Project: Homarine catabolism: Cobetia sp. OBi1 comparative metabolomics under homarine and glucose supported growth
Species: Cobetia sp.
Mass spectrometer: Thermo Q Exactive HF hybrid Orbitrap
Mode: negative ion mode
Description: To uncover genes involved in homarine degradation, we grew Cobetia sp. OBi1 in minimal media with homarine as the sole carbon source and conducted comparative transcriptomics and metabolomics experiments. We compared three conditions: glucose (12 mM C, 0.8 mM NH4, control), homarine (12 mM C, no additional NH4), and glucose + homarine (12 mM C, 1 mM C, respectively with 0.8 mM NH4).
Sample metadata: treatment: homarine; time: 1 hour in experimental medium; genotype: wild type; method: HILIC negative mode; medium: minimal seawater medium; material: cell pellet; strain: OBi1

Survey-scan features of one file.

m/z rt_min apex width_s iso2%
85.998 0.09 5.6e7 5 -
61.987 0.09 3.3e7 4 -
116.927 0.09 4.5e6 4 -
72.992 0.09 8.5e5 3 -
88.003 0.09 6.8e5 11 -
63.991 0.09 3.5e5 4 -
80.964 0.10 5.8e6 20 -
106.040 0.10 4.2e6 3 -
109.040 0.10 2.1e6 4 -
85.028 0.10 1.7e6 4 -
83.024 0.10 1.7e6 4 -
107.035 0.10 1.0e6 4 -
146.965 0.10 9.1e5 3 -
91.029 0.10 8.3e5 3 -
94.992 0.10 7.0e5 4 -
132.056 0.10 6.6e5 3 -
68.013 0.10 5.5e5 4 -
65.013 0.10 5.1e5 3 -
145.051 0.10 4.6e5 3 -
92.024 0.10 4.5e5 3 -
82.029 0.10 4.4e5 4 -
148.051 0.10 4.1e5 3 -
136.051 0.10 4.0e5 3 -
115.002 0.10 3.6e5 17 -
134.035 0.10 3.3e5 3 -
122.035 0.10 3.3e5 5 -
100.984 0.10 3.2e5 9 -
82.040 0.10 3.2e5 3 -
96.959 0.14 3.8e6 6 -
212.074 0.15 2.3e8 13 4
141.000 0.15 7.1e5 14 -
91.021 0.15 5.0e5 33 -
156.012 0.17 1.4e7 83 -
61.996 0.17 6.9e5 5 -
61.000 0.19 5.9e5 15 -
72.008 0.19 5.1e5 32 -
61.001 0.20 3.9e5 10 -
75.008 0.22 6.4e5 38 -
157.015 0.23 8.8e5 77 -
158.007 0.23 6.2e5 83 -
117.018 0.23 4.4e5 25 -
128.034 0.23 3.3e5 16 -
106.040 0.32 6.0e6 8 1
107.035 0.32 8.9e5 8 -
132.056 0.32 5.8e5 8 -
96.976 0.32 3.7e5 6 -
120.056 0.32 3.6e5 8 -
130.040 0.32 3.2e5 4 -
128.034 0.35 3.5e5 14 -
65.013 0.37 7.5e5 4 -
83.024 0.39 9.7e5 8 -
109.040 0.39 9.7e5 13 -
92.024 0.39 4.6e5 8 -
61.987 0.47 3.2e6 8 -
106.040 0.49 5.9e6 7 1
132.056 0.49 4.5e5 9 -
128.034 0.58 3.5e5 72 -
65.013 0.66 5.9e5 7 -
61.987 0.68 2.9e6 7 -
96.976 0.70 5.1e5 27 -
61.987 0.73 2.4e6 5 -
86.024 0.75 5.2e5 39 -
61.987 0.92 3.1e6 18 -
82.040 0.92 7.2e5 5 -
92.024 0.92 5.7e5 9 -
75.008 0.92 5.3e5 13 -
107.035 0.94 1.2e6 7 -
121.051 0.94 3.6e5 6 -
106.040 0.95 1.0e7 6 -
91.029 0.95 1.0e6 7 -
132.056 0.95 9.7e5 6 -
145.051 0.95 6.6e5 6 -
120.056 0.95 6.5e5 6 -
130.040 0.95 6.2e5 4 -
105.045 0.95 4.8e5 6 -
133.051 0.95 4.4e5 6 -
118.040 0.95 4.1e5 5 -
131.035 0.95 4.1e5 6 -
171.067 0.95 3.9e5 5 -
157.051 0.95 3.7e5 4 -
148.051 0.95 3.4e5 6 -
163.062 0.95 3.3e5 6 -
159.067 0.95 3.2e5 6 -
96.976 1.05 5.4e5 19 -
75.008 1.09 4.9e5 43 -
83.024 1.11 1.2e6 24 -
65.013 1.11 6.8e5 4 -
61.987 1.14 2.5e6 18 -
96.959 1.23 4.5e5 9 -
733.502 1.37 1.0e6 6 10
759.518 1.37 4.4e5 6 -
719.487 1.37 3.6e5 6 13
773.534 1.38 3.3e5 7 17
106.040 1.40 6.6e6 6 -
109.040 1.40 9.9e5 24 -
65.013 1.40 9.1e5 5 -
107.035 1.40 8.8e5 7 -
91.029 1.40 6.7e5 7 -
82.040 1.40 5.6e5 6 -
92.024 1.40 5.4e5 7 -
